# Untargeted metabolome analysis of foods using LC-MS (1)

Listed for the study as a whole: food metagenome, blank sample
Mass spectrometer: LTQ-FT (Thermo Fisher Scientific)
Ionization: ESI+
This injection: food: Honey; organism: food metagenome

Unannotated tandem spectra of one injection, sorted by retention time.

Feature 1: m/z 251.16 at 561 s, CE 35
++++ (>50%): 233.139. +++ (20-50%): 215.103, 216.124, 234.211. ++ (5-20%): 198.178.

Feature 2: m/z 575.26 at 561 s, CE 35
++++ (>50%): 539.327, 557.393. +++ (20-50%): 378.242, 396.170, 458.920, 460.936. ++ (5-20%): 234.171, 360.192, 377.257, 394.399, 413.263, 445.989, 459.919, 462.000, 503.233, 521.276, 558.451. + (<5%): 479.365.

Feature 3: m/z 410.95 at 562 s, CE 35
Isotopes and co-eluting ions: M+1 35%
++++ (>50%): 297.003. +++ (20-50%): 314.722. ++ (5-20%): 182.895, 295.292, 317.268, 337.082, 372.781, 374.715, 375.447, 383.040, 387.962, 398.782, 401.992. + (<5%): 351.409, 365.232, 365.854, 395.111.

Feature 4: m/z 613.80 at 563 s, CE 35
++++ (>50%): 499.054, 595.469, 596.501, 604.822. +++ (20-50%): 214.969, 535.024, 539.994, 540.907, 558.712, 566.967, 567.999, 578.244, 585.085, 599.393. ++ (5-20%): 232.184, 435.168, 460.068, 480.014, 585.788, 586.673, 590.527, 601.041.

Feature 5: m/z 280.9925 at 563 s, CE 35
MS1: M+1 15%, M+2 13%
++++ (>50%): 241.909.

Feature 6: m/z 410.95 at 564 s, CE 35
++++ (>50%): 297.038. ++ (5-20%): 337.052, 365.372, 380.332, 388.816, 393.300, 396.760. + (<5%): 298.078, 344.973, 399.252.

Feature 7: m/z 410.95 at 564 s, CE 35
++++ (>50%): 297.012. +++ (20-50%): 314.680, 401.431. ++ (5-20%): 295.303, 296.296, 329.007, 337.044, 347.212, 353.231, 365.060, 365.722, 366.884, 388.202, 399.774. + (<5%): 276.795, 354.213, 395.136.

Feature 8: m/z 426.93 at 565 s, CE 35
++++ (>50%): 312.946. ++ (5-20%): 198.993. + (<5%): 313.976.

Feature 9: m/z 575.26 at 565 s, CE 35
++++ (>50%): 460.913, 539.319, 557.304. +++ (20-50%): 378.264, 396.354, 458.908. ++ (5-20%): 216.123, 232.159, 234.260, 360.196, 377.355, 394.342, 413.331, 444.833, 455.319, 459.888, 461.959, 503.389, 521.326, 540.334. + (<5%): 562.545.

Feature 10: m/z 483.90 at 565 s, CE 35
++++ (>50%): 354.931, 368.911, 369.992. +++ (20-50%): 354.029, 371.008, 386.789. ++ (5-20%): 371.808, 373.026, 388.007, 388.926, 410.976, 417.487, 429.023, 438.959, 448.501, 452.143, 457.348, 458.321, 462.477, 465.706, 471.463, 474.979.

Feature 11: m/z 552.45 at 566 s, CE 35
++++ (>50%): 506.996, 524.759. +++ (20-50%): 436.789, 537.600. ++ (5-20%): 401.898, 423.113, 431.129, 439.146, 506.010, 511.084, 516.018, 534.287, 538.426, 543.311. + (<5%): 255.777, 415.958, 528.871, 535.408.

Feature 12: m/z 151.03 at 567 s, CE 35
++++ (>50%): 109.847. ++ (5-20%): 127.861.

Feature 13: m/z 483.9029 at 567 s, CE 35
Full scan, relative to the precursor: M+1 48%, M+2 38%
++++ (>50%): 368.988, 369.978, 371.030. +++ (20-50%): 353.901, 355.016, 386.802, 387.807, 388.739, 465.713. ++ (5-20%): 238.992, 371.908, 372.909, 426.651, 429.753, 437.996, 448.425, 455.024, 456.163, 457.029. + (<5%): 289.993, 424.237.

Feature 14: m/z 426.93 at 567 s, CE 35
++++ (>50%): 313.026. ++ (5-20%): 198.959, 314.049, 409.375.

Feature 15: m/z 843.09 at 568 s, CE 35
++++ (>50%): 728.963, 730.073. +++ (20-50%): 470.084, 475.109, 527.215, 676.731, 712.860, 746.366, 801.182. ++ (5-20%): 444.666, 589.025, 654.605, 690.996, 720.806, 727.088, 750.019, 769.080, 769.930, 786.703, 796.627, 797.386, 830.610.

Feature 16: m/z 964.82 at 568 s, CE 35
++++ (>50%): 719.903, 850.710. +++ (20-50%): 653.957, 818.664, 834.820, 945.962.

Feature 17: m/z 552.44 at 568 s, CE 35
++++ (>50%): 507.117, 524.909, 543.127. +++ (20-50%): 460.983, 478.172, 504.950, 535.338, 536.647. ++ (5-20%): 325.862, 400.897, 414.998, 437.497. + (<5%): 389.784, 528.890.

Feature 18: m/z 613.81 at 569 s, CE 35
++++ (>50%): 484.043, 604.531. +++ (20-50%): 443.105, 458.987, 468.248, 498.986, 501.572, 518.171, 567.211, 584.601, 590.885. ++ (5-20%): 433.414, 468.887, 482.471, 499.942, 513.065, 537.306, 546.895, 558.974, 568.046, 585.954, 601.577.

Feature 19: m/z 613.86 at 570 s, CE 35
++++ (>50%): 215.113, 556.845, 604.469, 606.792. +++ (20-50%): 363.382, 460.302, 517.694, 584.440, 585.594, 596.780. ++ (5-20%): 232.942, 568.158.

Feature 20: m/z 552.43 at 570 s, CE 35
++++ (>50%): 506.860. +++ (20-50%): 524.958, 529.822, 534.083. ++ (5-20%): 372.656, 390.302, 422.931, 447.151, 499.328, 516.371, 520.932, 531.403, 536.996, 539.717. + (<5%): 501.074.

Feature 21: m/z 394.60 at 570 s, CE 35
++++ (>50%): 385.336. +++ (20-50%): 376.339, 377.304, 382.914, 389.987. ++ (5-20%): 199.989, 216.156, 279.329, 280.313, 281.298, 306.990, 321.322, 323.319, 328.937, 340.906, 350.682, 353.225, 366.047, 366.963, 369.195, 382.000, 386.802.

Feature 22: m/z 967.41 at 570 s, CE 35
++++ (>50%): 688.798, 738.688, 850.566, 852.886, 853.868, 878.945, 939.758, 943.805. +++ (20-50%): 584.987, 737.914, 818.649, 819.557, 837.530, 852.038, 864.558, 962.868. ++ (5-20%): 478.899, 528.985, 822.787.

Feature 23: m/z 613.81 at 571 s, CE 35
++++ (>50%): 214.926, 499.015, 500.108, 540.943, 567.001, 585.846, 595.620, 596.620. +++ (20-50%): 483.911, 500.811, 568.035, 584.796, 592.878, 605.355. ++ (5-20%): 434.406, 463.964, 483.005, 518.216, 572.839, 584.120, 586.917, 601.815.

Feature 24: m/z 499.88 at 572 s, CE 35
++++ (>50%): 337.271, 379.351, 384.972, 385.932, 463.275, 471.991, 481.345. +++ (20-50%): 283.220, 318.254, 319.187, 370.014, 371.049, 380.214, 403.018, 403.657, 404.962, 425.856, 453.851, 464.538, 472.822, 476.760, 490.673.

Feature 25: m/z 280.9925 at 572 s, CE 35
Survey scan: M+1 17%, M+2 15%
++++ (>50%): 240.990. ++ (5-20%): 273.127, 273.976. + (<5%): 265.231.

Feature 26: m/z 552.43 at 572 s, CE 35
++++ (>50%): 506.963. +++ (20-50%): 524.867, 540.778. ++ (5-20%): 199.073, 437.934, 438.921, 459.247, 475.222, 486.510, 491.601, 494.751, 508.586, 515.891, 528.978, 529.774, 531.222, 535.349, 537.552, 540.099, 542.969, 546.791. + (<5%): 444.104.

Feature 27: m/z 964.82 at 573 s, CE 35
++++ (>50%): 848.794, 850.573. +++ (20-50%): 844.971. ++ (5-20%): 612.968, 654.766, 703.044, 710.350, 720.910, 736.792, 818.671, 849.809, 851.197. + (<5%): 690.075.

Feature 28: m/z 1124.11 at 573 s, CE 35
++++ (>50%): 475.029, 994.586, 1004.851. +++ (20-50%): 575.158, 864.553, 1066.258, 1069.419. ++ (5-20%): 485.354, 734.675, 754.766, 991.349, 992.265.

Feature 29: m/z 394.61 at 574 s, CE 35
++++ (>50%): 344.988, 350.429, 351.186, 371.853, 376.182. +++ (20-50%): 214.820, 218.872, 280.059, 281.006, 320.873, 323.258, 348.929, 357.217, 358.787, 359.388, 364.111, 367.023, 368.139, 373.769, 376.980, 384.678, 386.081.

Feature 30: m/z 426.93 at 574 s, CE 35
++++ (>50%): 312.952. ++ (5-20%): 198.927, 409.233.

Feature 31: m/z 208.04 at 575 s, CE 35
++++ (>50%): 82.907, 167.129, 185.109, 191.055. +++ (20-50%): 186.893, 190.218, 199.227. ++ (5-20%): 166.207.

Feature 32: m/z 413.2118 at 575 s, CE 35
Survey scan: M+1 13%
++++ (>50%): 234.108, 377.252, 395.236. +++ (20-50%): 216.186. ++ (5-20%): 198.124, 215.115, 232.180, 251.226, 293.233, 359.241, 378.210, 396.332.

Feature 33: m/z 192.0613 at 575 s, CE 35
++++ (>50%): 149.948, 150.964, 163.945. +++ (20-50%): 121.989, 125.910, 144.131, 174.172. ++ (5-20%): 169.059.

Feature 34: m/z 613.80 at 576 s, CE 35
++++ (>50%): 498.984, 566.897, 595.602. +++ (20-50%): 215.030, 483.857, 528.360, 540.770, 567.934, 577.684, 578.446, 584.398, 585.231, 586.047, 596.413, 604.598. ++ (5-20%): 214.247, 289.894, 372.263, 433.291, 453.365, 598.426, 602.257.

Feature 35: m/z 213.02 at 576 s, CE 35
++++ (>50%): 166.938. ++ (5-20%): 169.926, 171.870, 195.034.

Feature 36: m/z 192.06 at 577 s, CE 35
++++ (>50%): 163.940, 170.979. +++ (20-50%): 174.967, 182.789. ++ (5-20%): 146.059, 173.934. + (<5%): 167.853.

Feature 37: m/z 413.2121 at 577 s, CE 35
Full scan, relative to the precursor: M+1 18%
++++ (>50%): 234.086, 377.204, 395.229. +++ (20-50%): 216.144. ++ (5-20%): 198.150, 232.194, 251.253, 293.294, 359.246, 378.387. + (<5%): 341.236, 396.228.

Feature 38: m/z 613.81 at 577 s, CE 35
++++ (>50%): 232.273, 596.555. +++ (20-50%): 500.009, 541.054, 567.763, 569.062, 578.416, 579.990, 598.237, 599.874. ++ (5-20%): 214.866, 381.177, 392.360, 436.049, 468.942, 480.070, 482.513, 483.885, 560.559, 586.057, 595.229, 598.975.

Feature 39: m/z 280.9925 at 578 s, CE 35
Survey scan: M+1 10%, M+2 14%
++++ (>50%): 239.903. ++ (5-20%): 263.160. + (<5%): 239.290.

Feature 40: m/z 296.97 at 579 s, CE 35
++++ (>50%): 255.785. +++ (20-50%): 183.020, 265.155. ++ (5-20%): 175.084, 251.120, 254.926, 265.788, 291.040.

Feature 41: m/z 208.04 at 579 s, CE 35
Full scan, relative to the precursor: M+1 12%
++++ (>50%): 166.867. ++ (5-20%): 120.100, 146.104, 151.098, 180.053, 186.937. + (<5%): 132.887.

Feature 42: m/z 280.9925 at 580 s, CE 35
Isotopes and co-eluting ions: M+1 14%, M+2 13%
++++ (>50%): 239.884. ++ (5-20%): 272.033.

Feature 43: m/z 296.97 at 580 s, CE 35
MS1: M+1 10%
++++ (>50%): 255.839. +++ (20-50%): 265.166. ++ (5-20%): 182.991, 279.071, 287.968. + (<5%): 251.116.

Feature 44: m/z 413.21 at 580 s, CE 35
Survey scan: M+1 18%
++++ (>50%): 234.129, 377.217, 395.207. +++ (20-50%): 216.096. ++ (5-20%): 198.073, 232.180, 251.175, 293.207, 359.254, 378.216, 396.261. + (<5%): 233.218, 368.941.

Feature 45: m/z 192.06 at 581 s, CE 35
++++ (>50%): 150.989, 155.966, 164.061, 171.119. +++ (20-50%): 136.042, 149.909, 174.087, 182.951. ++ (5-20%): 147.949, 173.075. + (<5%): 109.934.

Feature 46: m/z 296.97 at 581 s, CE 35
++++ (>50%): 255.866, 265.287, 287.841. +++ (20-50%): 182.984, 251.023, 278.765. ++ (5-20%): 240.217, 255.182, 256.762, 271.109, 284.975. + (<5%): 174.941, 275.156.

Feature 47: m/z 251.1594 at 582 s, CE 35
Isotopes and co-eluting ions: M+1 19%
++++ (>50%): 233.120. +++ (20-50%): 215.100, 216.095, 234.157. ++ (5-20%): 198.076.

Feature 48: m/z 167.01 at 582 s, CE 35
++++ (>50%): 146.184. +++ (20-50%): 155.184. ++ (5-20%): 124.063, 158.022.

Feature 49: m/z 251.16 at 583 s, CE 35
++++ (>50%): 233.134. +++ (20-50%): 215.084, 234.196. ++ (5-20%): 198.171, 216.160.

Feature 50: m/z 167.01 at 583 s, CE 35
++++ (>50%): 155.165, 158.045. +++ (20-50%): 148.895. ++ (5-20%): 97.126, 137.082.

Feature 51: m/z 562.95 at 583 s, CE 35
++++ (>50%): 447.115, 448.971, 479.222, 482.381, 516.361, 518.347, 523.404, 535.051, 539.875, 544.569, 554.111. +++ (20-50%): 383.151, 426.479, 427.448, 433.075, 471.830, 492.416, 517.047, 526.041, 534.294, 546.899, 548.614.

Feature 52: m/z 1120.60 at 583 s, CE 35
++++ (>50%): 715.137, 867.428, 989.834, 1065.824, 1097.038. +++ (20-50%): 608.424, 697.003, 761.223, 763.140, 777.944, 858.135, 877.015, 907.425, 969.833, 974.843. ++ (5-20%): 407.363, 510.327, 605.002, 626.380, 655.288, 836.193, 878.000.

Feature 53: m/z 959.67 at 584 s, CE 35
++++ (>50%): 850.948, 890.831, 911.270, 937.084. +++ (20-50%): 438.892, 569.307, 756.407, 845.700, 848.433, 849.259. ++ (5-20%): 471.170.

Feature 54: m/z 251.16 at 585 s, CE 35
++++ (>50%): 233.139. +++ (20-50%): 215.112, 234.143. ++ (5-20%): 198.082, 216.182.

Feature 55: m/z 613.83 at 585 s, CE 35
++++ (>50%): 592.305, 595.662, 596.399, 602.575. +++ (20-50%): 532.388, 533.491, 555.090, 568.242, 572.978, 588.887, 589.970, 598.867, 599.888, 604.277. ++ (5-20%): 452.311, 499.275, 534.839, 542.084, 556.371, 578.384, 580.451, 587.479.

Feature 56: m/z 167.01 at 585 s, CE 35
++++ (>50%): 155.058, 157.840. +++ (20-50%): 163.155. ++ (5-20%): 137.120, 147.074, 148.975.

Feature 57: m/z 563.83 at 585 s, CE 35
++++ (>50%): 521.839, 536.629, 545.372, 551.497. +++ (20-50%): 500.276, 509.330, 515.237, 527.034, 527.838, 539.709, 546.316, 554.548. ++ (5-20%): 409.265, 443.174, 456.217, 502.014, 507.082, 517.699, 528.534, 533.376, 543.190, 555.433.

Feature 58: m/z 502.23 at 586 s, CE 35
++++ (>50%): 483.761, 490.011. +++ (20-50%): 462.036, 474.066, 478.582, 479.233, 484.719, 486.087, 489.212, 493.234. ++ (5-20%): 415.943, 418.259, 433.217, 455.718, 461.068, 469.768, 471.315, 474.774, 481.253, 482.380, 486.972, 490.757.

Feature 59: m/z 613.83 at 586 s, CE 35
++++ (>50%): 596.379, 600.289. +++ (20-50%): 573.829, 601.817, 604.935. ++ (5-20%): 232.225, 434.016, 443.372, 451.989, 476.425, 482.241, 498.563, 504.460, 524.638, 556.808, 577.495, 578.303, 583.413, 591.708, 595.331, 602.824, 604.256.

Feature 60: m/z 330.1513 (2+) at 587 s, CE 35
++++ (>50%): 312.144, 321.100. +++ (20-50%): 288.239. ++ (5-20%): 215.085, 240.295, 248.871, 284.667, 303.108, 306.698, 317.961. + (<5%): 300.252.

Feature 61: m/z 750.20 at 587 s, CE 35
++++ (>50%): 709.541. +++ (20-50%): 336.313, 417.216, 664.755, 738.148. ++ (5-20%): 255.161, 346.235, 426.265, 498.302, 527.747, 579.127, 587.686, 630.691, 668.491, 669.159, 705.129, 710.497, 714.454, 731.497, 732.377, 733.717, 736.950.

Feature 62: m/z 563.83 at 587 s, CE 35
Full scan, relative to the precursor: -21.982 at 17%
++++ (>50%): 545.609. +++ (20-50%): 492.345, 512.789, 523.174, 534.382, 537.045, 546.440. ++ (5-20%): 372.236, 456.083, 497.471, 504.298, 515.268, 516.592, 521.087, 521.771, 529.783, 533.726, 536.089, 538.440, 552.100, 554.729, 555.885.

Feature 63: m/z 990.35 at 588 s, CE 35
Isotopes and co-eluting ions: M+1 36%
++++ (>50%): 972.336. +++ (20-50%): 648.261, 792.327, 810.315. ++ (5-20%): 306.143, 468.202, 486.200, 630.106, 666.607, 828.209, 936.357, 954.333.
